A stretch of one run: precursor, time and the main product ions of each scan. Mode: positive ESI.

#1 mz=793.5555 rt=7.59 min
{"ms2": [[195.104, 12], [224.142, 13], [226.945, 16], [230.921, 11], [247.142, 13], [251.116, 16], [277.143, 14], [297.859, 11], [318.861, 13], [353.185, 10], [357.124, 11], [359.248, 15], [409.227, 14], [412.228, 10], [423.223, 12], [454.841, 18], [455.937, 14], [481.365, 10], [497.298, 18], [510.019, 13], [523.210, 14], [524.832, 15], [537.400, 12], [565.597, 11], [621.425, 13], [658.565, 16], [692.131, 13], [697.819, 13], [709.368, 19], [709.414, 28], [710.380, 15], [711.384, 13], [711.466, 14], [754.359, 14], [790.545, 12], [793.557, 100]]}

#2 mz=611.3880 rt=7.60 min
{"ms2": [[105.071, 44], [106.073, 39], [128.954, 44], [150.048, 37], [167.102, 38], [175.144, 45], [184.890, 38], [207.170, 49], [214.134, 39], [221.084, 35], [252.879, 56], [253.173, 38], [255.131, 38], [255.249, 37], [258.733, 36], [267.114, 35], [267.999, 40], [281.050, 35], [283.261, 50], [284.997, 44], [288.964, 42], [301.044, 36], [346.803, 39], [353.232, 100], [355.076, 82], [356.069, 59], [375.215, 62], [376.233, 39], [377.244, 36], [400.984, 37], [417.034, 38], [527.293, 41], [571.324, 37], [609.341, 38], [609.387, 39], [611.387, 58]]}

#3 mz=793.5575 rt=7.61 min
{"ms2": [[158.930, 15], [200.901, 15], [252.872, 24], [253.072, 14], [259.152, 14], [269.102, 20], [269.255, 15], [284.962, 16], [297.093, 17], [299.144, 14], [300.872, 13], [353.249, 24], [356.751, 20], [365.831, 18], [379.920, 15], [385.218, 17], [398.118, 14], [421.190, 17], [433.852, 16], [453.174, 15], [490.962, 14], [601.307, 16], [601.776, 23], [621.509, 16], [650.418, 15], [651.662, 14], [652.328, 16], [694.557, 14], [696.137, 17], [703.904, 14], [709.396, 39], [710.345, 26], [711.373, 31], [753.363, 23], [780.434, 15], [793.563, 100]]}

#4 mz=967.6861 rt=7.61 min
{"ms2": [[121.019, 25], [130.006, 20], [158.963, 19], [205.115, 26], [216.029, 21], [216.925, 16], [226.944, 25], [252.879, 19], [284.821, 17], [297.288, 20], [306.884, 16], [311.009, 16], [343.224, 26], [347.782, 20], [352.822, 26], [353.795, 18], [371.157, 19], [381.314, 20], [411.137, 22], [413.837, 21], [442.368, 24], [537.386, 19], [557.132, 17], [577.138, 17], [592.840, 17], [593.204, 19], [611.349, 19], [654.348, 16], [706.901, 20], [739.642, 17], [769.061, 20], [808.551, 21], [856.294, 18], [864.684, 18], [947.158, 19], [967.687, 100]]}

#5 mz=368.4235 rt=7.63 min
{"ms2": [[161.098, 4], [170.004, 11], [198.121, 8], [198.968, 8], [267.199, 12], [270.858, 8], [283.258, 8], [299.014, 5], [324.332, 7], [347.096, 9], [361.061, 11], [368.423, 100]]}

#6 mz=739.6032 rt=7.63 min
{"ms2": [[102.049, 5], [105.032, 6], [163.077, 4], [165.893, 4], [177.123, 5], [184.885, 4], [198.962, 5], [207.104, 4], [217.042, 5], [226.949, 4], [250.801, 4], [253.072, 4], [265.954, 4], [287.136, 4], [301.901, 4], [303.224, 4], [316.289, 5], [343.073, 4], [379.292, 5], [381.197, 4], [381.297, 100], [381.410, 5], [382.235, 4], [382.299, 20], [382.358, 6], [383.303, 9], [385.241, 15], [456.281, 5], [483.379, 5], [498.311, 4], [644.139, 5], [735.971, 5], [736.409, 4], [737.501, 10], [737.608, 5], [737.992, 4]]}

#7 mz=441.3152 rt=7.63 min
{"ms2": [[98.976, 33], [118.924, 33], [140.962, 44], [175.010, 47], [190.170, 37], [239.877, 9], [262.138, 19], [295.233, 33], [307.226, 44], [311.293, 30], [315.161, 14], [353.178, 28], [371.153, 25], [374.169, 39], [385.234, 24], [393.236, 19], [393.866, 5], [399.175, 40], [441.319, 100]]}

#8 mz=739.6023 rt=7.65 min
{"ms2": [[129.983, 6], [159.966, 10], [178.907, 6], [181.053, 7], [184.899, 7], [239.061, 7], [258.115, 6], [264.923, 7], [269.732, 7], [287.122, 7], [291.884, 9], [300.044, 7], [309.932, 7], [311.936, 6], [315.126, 6], [315.232, 6], [332.854, 7], [336.952, 6], [352.830, 6], [373.407, 7], [375.251, 7], [379.280, 6], [381.299, 100], [382.299, 36], [383.285, 7], [384.453, 7], [385.233, 41], [412.231, 9], [467.346, 6], [573.429, 7], [600.331, 7], [735.939, 7], [736.477, 17], [736.526, 6], [737.511, 21], [739.593, 6]]}

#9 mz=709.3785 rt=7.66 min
{"ms2": [[129.981, 21], [162.042, 20], [173.020, 18], [174.129, 28], [175.951, 34], [200.867, 31], [201.090, 28], [241.879, 18], [252.882, 23], [328.186, 28], [371.176, 32], [378.215, 23], [379.299, 20], [381.279, 25], [393.220, 18], [401.225, 22], [405.210, 30], [463.233, 21], [464.330, 21], [472.679, 22], [473.155, 19], [487.194, 18], [535.128, 28], [569.152, 20], [581.363, 21], [624.336, 22], [639.279, 21], [694.374, 36], [704.950, 18], [705.504, 100], [706.441, 24], [706.506, 39], [707.161, 20], [707.416, 21], [707.513, 54], [709.379, 52]]}

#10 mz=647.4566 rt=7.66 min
{"ms2": [[145.857, 26], [147.115, 23], [159.076, 19], [161.030, 19], [161.133, 20], [164.907, 19], [184.885, 18], [198.892, 20], [265.140, 19], [279.938, 20], [283.103, 18], [287.072, 21], [288.149, 20], [291.108, 19], [293.955, 21], [298.168, 29], [342.314, 22], [347.178, 33], [347.215, 28], [371.306, 18], [429.279, 20], [441.313, 19], [456.256, 19], [473.246, 22], [489.468, 18], [496.251, 18], [508.406, 28], [561.429, 20], [581.084, 21], [583.693, 20], [592.401, 21], [601.591, 24], [603.413, 22], [643.907, 20], [645.514, 18], [647.459, 100]]}

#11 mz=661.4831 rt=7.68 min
{"ms2": [[129.985, 13], [153.086, 8], [185.899, 9], [186.896, 8], [222.144, 10], [226.967, 10], [244.128, 10], [252.880, 11], [263.867, 9], [301.211, 9], [301.241, 10], [302.136, 13], [307.048, 10], [307.072, 8], [320.873, 13], [330.820, 8], [333.213, 7], [368.290, 7], [372.173, 8], [381.290, 12], [386.238, 9], [388.844, 11], [420.214, 7], [424.210, 16], [442.171, 7], [458.337, 8], [466.267, 9], [495.280, 8], [551.341, 10], [552.252, 8], [611.418, 8], [618.313, 8], [627.413, 12], [658.401, 8], [659.420, 11], [661.482, 100]]}

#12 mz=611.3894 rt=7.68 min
{"ms2": [[107.053, 33], [123.070, 39], [135.001, 33], [149.043, 49], [165.081, 34], [167.051, 43], [168.944, 37], [179.104, 41], [200.154, 35], [200.867, 40], [222.094, 39], [239.095, 34], [250.174, 35], [252.170, 38], [252.882, 34], [269.154, 42], [275.182, 35], [281.041, 36], [284.256, 35], [301.037, 35], [310.310, 34], [353.224, 97], [354.230, 71], [355.071, 65], [372.169, 37], [373.199, 37], [375.215, 100], [377.216, 60], [381.290, 36], [463.653, 39], [479.281, 39], [531.386, 34], [534.492, 57], [608.621, 38], [609.360, 34], [611.390, 63]]}

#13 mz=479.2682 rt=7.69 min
{"ms2": [[107.961, 3], [116.946, 9], [128.959, 16], [164.872, 8], [171.078, 10], [172.113, 9], [172.175, 4], [174.103, 12], [191.080, 13], [214.971, 11], [217.074, 12], [227.090, 11], [232.051, 12], [236.153, 4], [245.103, 2], [249.177, 13], [253.119, 3], [300.137, 11], [312.748, 8], [341.199, 9], [355.388, 10], [356.139, 11], [362.409, 9], [371.161, 10], [378.908, 9], [417.302, 7], [428.917, 15], [452.264, 8], [456.014, 8], [457.328, 7], [476.356, 8], [477.221, 7], [477.325, 10], [477.434, 10], [479.268, 100]]}

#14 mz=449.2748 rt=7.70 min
{"ms2": [[110.097, 39], [129.985, 100], [161.020, 55], [184.883, 84], [200.867, 51], [230.749, 55], [279.795, 41], [281.071, 31], [330.259, 55], [340.182, 61], [344.250, 51], [382.426, 73], [393.201, 65], [447.298, 53], [447.372, 59]]}

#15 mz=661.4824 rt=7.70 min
{"ms2": [[129.981, 16], [133.083, 19], [150.165, 20], [151.144, 20], [182.896, 14], [184.891, 31], [196.996, 15], [197.975, 16], [236.245, 15], [252.866, 18], [264.126, 20], [281.064, 16], [294.946, 16], [306.891, 21], [307.122, 19], [311.290, 15], [327.080, 15], [331.204, 22], [358.279, 22], [359.139, 18], [369.265, 13], [383.145, 19], [384.160, 24], [425.219, 30], [427.228, 17], [442.921, 15], [455.296, 23], [488.307, 13], [519.148, 15], [528.386, 26], [551.224, 16], [570.349, 15], [659.378, 22], [659.447, 20], [659.635, 19], [661.488, 100]]}

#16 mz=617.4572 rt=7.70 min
{"ms2": [[108.085, 8], [109.064, 7], [153.054, 7], [158.156, 8], [170.935, 7], [173.023, 6], [179.038, 6], [208.136, 5], [223.089, 6], [243.942, 6], [253.138, 6], [270.167, 6], [271.110, 7], [275.061, 6], [297.683, 6], [307.163, 5], [335.219, 8], [338.265, 6], [338.902, 5], [341.097, 6], [369.850, 7], [377.232, 5], [378.226, 7], [384.094, 5], [391.163, 6], [396.147, 7], [497.276, 6], [510.698, 7], [529.420, 6], [573.415, 7], [587.479, 9], [594.980, 7], [605.130, 5], [615.130, 5], [615.428, 8], [617.458, 100]]}

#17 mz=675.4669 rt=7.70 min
{"ms2": [[184.888, 12], [197.077, 17], [197.975, 16], [215.137, 12], [216.128, 16], [217.100, 20], [245.879, 13], [247.195, 17], [252.819, 17], [271.150, 15], [283.888, 12], [311.128, 15], [323.144, 20], [352.240, 14], [369.831, 16], [411.315, 16], [426.398, 11], [441.226, 10], [473.550, 14], [537.401, 11], [538.379, 15], [563.809, 11], [582.698, 18], [591.911, 13], [593.403, 12], [603.389, 16], [608.376, 14], [629.444, 12], [630.473, 17], [635.199, 11], [641.425, 12], [653.774, 15], [658.167, 13], [659.505, 11], [672.924, 12], [675.460, 100]]}

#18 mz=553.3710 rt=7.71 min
{"ms2": [[103.042, 35], [129.989, 28], [192.069, 7], [195.173, 32], [205.089, 19], [233.083, 18], [235.206, 18], [239.074, 22], [285.248, 21], [291.976, 18], [298.352, 41], [299.352, 21], [303.144, 11], [311.135, 30], [314.197, 15], [326.293, 20], [356.270, 8], [371.233, 22], [439.225, 21], [449.192, 7], [453.098, 22], [472.195, 24], [491.342, 15], [518.337, 21], [522.432, 12], [546.603, 11], [549.403, 12], [550.341, 19], [550.638, 100], [551.205, 28], [551.242, 20], [551.345, 41], [551.387, 19], [551.560, 12], [551.633, 91], [553.364, 36]]}

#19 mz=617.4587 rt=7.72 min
{"ms2": [[135.047, 12], [151.088, 10], [162.935, 10], [173.203, 16], [184.894, 13], [199.898, 10], [211.110, 9], [219.055, 10], [237.139, 14], [240.962, 20], [242.960, 11], [250.139, 11], [251.148, 10], [262.857, 11], [267.056, 14], [284.996, 14], [310.315, 9], [327.117, 10], [385.246, 11], [395.228, 11], [398.857, 14], [409.168, 13], [418.251, 11], [502.318, 10], [505.288, 13], [525.398, 10], [546.338, 10], [575.882, 12], [577.347, 10], [583.333, 13], [592.100, 10], [597.741, 11], [614.859, 11], [615.160, 11], [615.461, 10], [617.459, 100]]}

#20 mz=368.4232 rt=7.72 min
{"ms2": [[126.022, 16], [152.956, 18], [159.076, 7], [169.038, 19], [184.889, 19], [214.169, 9], [244.869, 13], [255.065, 12], [280.098, 13], [289.140, 11], [320.131, 13], [324.369, 13], [366.768, 5], [368.423, 100]]}

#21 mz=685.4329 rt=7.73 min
{"ms2": [[133.992, 19], [173.075, 21], [176.065, 16], [203.023, 19], [257.221, 28], [266.152, 17], [274.098, 18], [288.937, 14], [303.148, 17], [311.308, 17], [325.287, 22], [328.854, 17], [332.176, 21], [371.157, 19], [399.203, 17], [399.838, 21], [411.101, 15], [428.324, 25], [435.218, 16], [461.291, 26], [536.759, 21], [543.921, 19], [546.217, 20], [548.410, 18], [550.332, 17], [573.415, 15], [590.691, 19], [597.303, 17], [616.009, 17], [619.457, 17], [626.502, 17], [682.539, 15], [683.425, 28], [683.437, 19], [683.498, 17], [685.441, 100]]}

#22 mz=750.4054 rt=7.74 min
{"ms2": [[331.146, 3], [387.209, 5], [441.287, 2], [487.181, 3], [489.188, 2], [631.430, 4], [653.317, 6], [654.327, 3], [655.317, 3], [693.350, 24], [694.351, 11], [695.348, 15], [696.352, 4], [709.380, 100], [710.384, 44], [711.379, 43], [712.381, 20], [713.381, 3]]}

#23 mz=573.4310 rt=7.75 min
{"ms2": [[129.990, 15], [168.939, 16], [172.118, 16], [184.880, 11], [200.955, 11], [202.229, 14], [216.927, 15], [240.964, 13], [248.085, 14], [254.137, 18], [266.909, 14], [269.850, 10], [280.191, 13], [287.160, 11], [312.278, 9], [359.377, 10], [397.066, 13], [409.146, 12], [437.251, 15], [468.362, 10], [471.326, 10], [488.368, 11], [498.044, 15], [525.179, 11], [539.331, 14], [565.635, 15], [566.923, 12], [570.359, 13], [570.535, 9], [571.215, 11], [571.336, 13], [571.467, 19], [573.435, 100]]}

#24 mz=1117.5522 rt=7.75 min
{"ms2": [[116.052, 12], [117.057, 3], [128.140, 4], [172.115, 45], [173.119, 6], [178.112, 2], [268.021, 7], [270.022, 6], [286.035, 7], [288.030, 7], [430.923, 2], [449.412, 2], [471.106, 100], [471.401, 2], [472.107, 21], [472.421, 2], [472.537, 2], [473.103, 58], [474.107, 12], [475.100, 6], [476.090, 2], [485.246, 2], [537.374, 3]]}

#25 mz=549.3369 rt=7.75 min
{"ms2": [[105.065, 36], [125.019, 35], [161.067, 85], [167.074, 37], [175.954, 45], [179.070, 38], [184.891, 35], [189.057, 38], [197.076, 46], [200.864, 48], [201.859, 37], [207.065, 100], [219.138, 40], [225.074, 42], [226.079, 48], [227.093, 37], [227.117, 35], [273.215, 40], [290.126, 35], [298.362, 50], [299.165, 52], [299.338, 38], [360.438, 33], [369.212, 35], [377.177, 34], [383.805, 33], [425.211, 48], [433.262, 34], [485.264, 33], [489.314, 53], [490.323, 65], [509.287, 42], [519.343, 47], [546.426, 35], [546.593, 33], [547.386, 35]]}

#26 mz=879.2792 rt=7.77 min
{"ms2": [[116.052, 19], [128.142, 5], [129.149, 2], [172.115, 43], [173.116, 4], [174.116, 3], [268.025, 6], [286.036, 4], [288.033, 4], [471.105, 100], [472.108, 21], [473.104, 50], [474.103, 14], [475.102, 7], [537.396, 2]]}

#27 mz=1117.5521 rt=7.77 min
{"ms2": [[116.052, 14], [128.141, 3], [172.115, 43], [173.117, 5], [174.108, 3], [268.025, 4], [270.020, 3], [286.034, 9], [288.033, 3], [471.105, 100], [471.205, 2], [472.108, 24], [473.104, 79], [474.106, 17], [475.097, 10]]}

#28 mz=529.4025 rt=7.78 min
{"ms2": [[115.025, 11], [125.870, 9], [128.955, 12], [129.990, 16], [133.032, 10], [133.067, 10], [143.011, 12], [146.177, 10], [164.141, 14], [181.148, 10], [207.058, 12], [212.158, 18], [225.073, 12], [229.137, 9], [243.153, 16], [268.224, 13], [283.264, 27], [296.866, 9], [318.857, 13], [323.211, 9], [329.193, 14], [333.177, 15], [342.252, 10], [344.904, 9], [355.328, 10], [374.277, 10], [432.903, 10], [454.476, 9], [468.198, 12], [469.737, 10], [470.328, 9], [485.373, 11], [526.360, 11], [526.534, 16], [527.446, 10], [529.408, 100]]}

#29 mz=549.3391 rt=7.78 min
{"ms2": [[107.965, 34], [109.103, 35], [117.069, 37], [121.063, 34], [133.061, 52], [134.063, 46], [135.080, 36], [161.063, 32], [162.061, 32], [165.995, 36], [179.072, 64], [183.074, 45], [189.180, 44], [197.077, 39], [207.068, 82], [208.067, 32], [216.146, 43], [225.070, 61], [226.071, 38], [227.095, 47], [271.967, 35], [282.133, 44], [298.349, 76], [337.390, 32], [377.193, 71], [378.187, 32], [379.233, 36], [433.272, 32], [437.219, 77], [489.320, 100], [518.844, 35], [520.600, 35], [546.388, 52], [546.458, 40], [547.836, 35], [549.337, 43]]}

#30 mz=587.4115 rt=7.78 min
{"ms2": [[132.129, 14], [142.167, 8], [148.002, 11], [150.980, 15], [199.164, 12], [252.885, 12], [255.222, 12], [283.284, 13], [289.800, 14], [294.177, 8], [309.277, 16], [309.328, 19], [311.121, 11], [311.290, 13], [324.099, 11], [430.897, 18], [448.424, 10], [479.275, 12], [487.199, 11], [490.243, 9], [491.311, 10], [503.696, 13], [519.273, 14], [521.404, 10], [531.386, 9], [544.273, 14], [544.310, 10], [544.413, 8], [545.430, 8], [547.463, 6], [583.995, 16], [585.362, 15], [585.401, 18], [587.410, 100]]}

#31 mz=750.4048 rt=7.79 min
{"ms2": [[253.065, 2], [269.094, 2], [315.052, 3], [333.067, 2], [387.210, 5], [441.291, 3], [487.181, 6], [488.177, 3], [489.187, 3], [505.194, 2], [521.221, 4], [523.208, 3], [631.432, 5], [632.433, 4], [653.315, 9], [654.309, 3], [655.317, 3], [677.318, 2], [693.349, 38], [694.346, 16], [695.347, 15], [696.358, 7], [709.380, 100], [710.384, 49], [711.383, 61], [712.383, 19], [713.385, 3]]}

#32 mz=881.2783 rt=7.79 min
{"ms2": [[116.053, 21], [117.057, 3], [128.143, 8], [158.961, 3], [172.115, 61], [173.120, 16], [174.111, 4], [268.023, 6], [269.034, 2], [270.021, 4], [286.036, 13], [287.041, 3], [288.036, 5], [289.042, 3], [373.761, 2], [395.159, 2], [471.028, 2], [471.106, 100], [472.108, 29], [473.104, 95], [474.106, 21], [475.099, 9], [476.108, 4], [477.091, 2], [537.390, 2], [539.386, 2], [879.629, 2]]}

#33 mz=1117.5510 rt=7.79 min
{"ms2": [[116.053, 11], [128.143, 4], [172.115, 42], [173.117, 4], [174.110, 4], [268.022, 7], [270.021, 3], [286.036, 10], [288.033, 5], [471.106, 100], [472.108, 17], [473.104, 51], [474.106, 13], [475.096, 8]]}

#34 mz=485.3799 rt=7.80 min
{"ms2": [[108.079, 8], [129.988, 8], [135.114, 13], [158.953, 10], [168.146, 12], [215.155, 7], [234.876, 10], [264.104, 9], [312.295, 2], [330.878, 9], [345.189, 4], [346.781, 10], [394.437, 6], [418.198, 10], [421.231, 8], [431.807, 8], [441.331, 3], [443.285, 16], [450.235, 14], [455.266, 4], [469.117, 8], [482.300, 8], [483.289, 4], [483.338, 10], [483.455, 7], [485.381, 100]]}

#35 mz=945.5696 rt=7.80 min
{"ms2": [[158.968, 11], [172.108, 10], [177.070, 11], [184.885, 14], [200.870, 11], [226.950, 20], [227.075, 26], [227.126, 11], [255.122, 13], [328.143, 14], [336.850, 11], [343.848, 14], [359.875, 15], [384.902, 12], [392.854, 11], [406.213, 14], [427.081, 15], [429.329, 12], [431.174, 12], [431.365, 12], [432.172, 21], [436.502, 12], [456.835, 12], [503.907, 12], [513.324, 11], [535.612, 14], [537.395, 100], [538.398, 24], [539.412, 13], [541.084, 11], [575.137, 12], [606.772, 11], [623.447, 15], [736.561, 12], [789.743, 11], [943.475, 16]]}

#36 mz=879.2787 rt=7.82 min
{"ms2": [[116.053, 18], [118.044, 5], [139.959, 6], [144.835, 7], [159.974, 6], [167.801, 5], [172.115, 51], [173.123, 5], [174.115, 7], [217.102, 6], [226.949, 9], [277.947, 5], [280.108, 5], [284.019, 5], [286.035, 6], [288.041, 7], [290.183, 6], [318.868, 6], [328.349, 6], [367.238, 6], [381.287, 5], [453.137, 5], [462.463, 5], [471.105, 100], [471.171, 5], [471.711, 6], [472.107, 27], [473.101, 73], [474.107, 15], [475.095, 13], [537.399, 14], [538.400, 12], [539.379, 5], [561.175, 5], [651.932, 6], [653.341, 6]]}

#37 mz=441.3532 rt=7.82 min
{"ms2": [[107.969, 13], [137.860, 8], [176.126, 13], [271.137, 18], [283.094, 7], [294.270, 15], [295.162, 14], [372.162, 10], [375.842, 8], [438.421, 8], [438.479, 10], [439.288, 5], [441.355, 100]]}

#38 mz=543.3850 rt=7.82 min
{"ms2": [[121.100, 89], [158.971, 71], [181.030, 54], [184.896, 65], [192.966, 67], [209.005, 70], [225.907, 54], [230.997, 68], [234.922, 48], [235.129, 54], [269.860, 75], [283.265, 63], [295.148, 57], [316.824, 56], [350.211, 48], [360.185, 54], [372.243, 63], [378.134, 51], [404.153, 78], [424.358, 48], [432.225, 52], [434.246, 92], [434.276, 73], [457.222, 60], [459.395, 49], [482.388, 62], [514.922, 60], [528.340, 59], [531.227, 49], [539.636, 52], [540.342, 59], [540.397, 57], [540.415, 81], [540.538, 51], [541.388, 100], [541.839, 56]]}

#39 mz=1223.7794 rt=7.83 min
{"ms2": [[142.167, 4], [169.183, 3], [174.937, 4], [214.968, 4], [226.952, 6], [240.959, 11], [241.969, 4], [242.957, 9], [256.959, 4], [279.123, 4], [337.866, 4], [355.028, 4], [362.011, 4], [374.412, 3], [385.183, 4], [409.148, 14], [409.722, 4], [410.141, 6], [411.141, 13], [490.451, 4], [512.729, 4], [537.398, 5], [549.053, 3], [577.335, 100], [578.335, 32], [579.334, 45], [580.337, 28], [581.345, 6], [595.782, 4], [704.877, 4], [708.517, 3], [709.377, 23], [710.385, 17], [710.444, 5], [711.377, 10], [712.383, 7]]}

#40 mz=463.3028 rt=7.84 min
{"ms2": [[181.004, 21], [184.888, 18], [208.976, 17], [220.965, 25], [224.175, 3], [238.133, 16], [254.991, 16], [267.860, 12], [274.302, 8], [305.133, 23], [321.949, 35], [323.860, 13], [343.276, 22], [351.179, 86], [352.173, 19], [362.239, 25], [362.273, 16], [375.927, 8], [383.308, 47], [391.230, 24], [405.286, 17], [407.244, 13], [425.285, 21], [433.186, 13], [443.290, 16], [445.270, 14], [459.805, 17], [463.299, 100]]}

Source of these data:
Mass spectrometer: maXis
Material: natural product library compound MLS000736760
Method: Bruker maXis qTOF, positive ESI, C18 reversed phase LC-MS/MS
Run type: standard
Project: NIH Natural Products Library
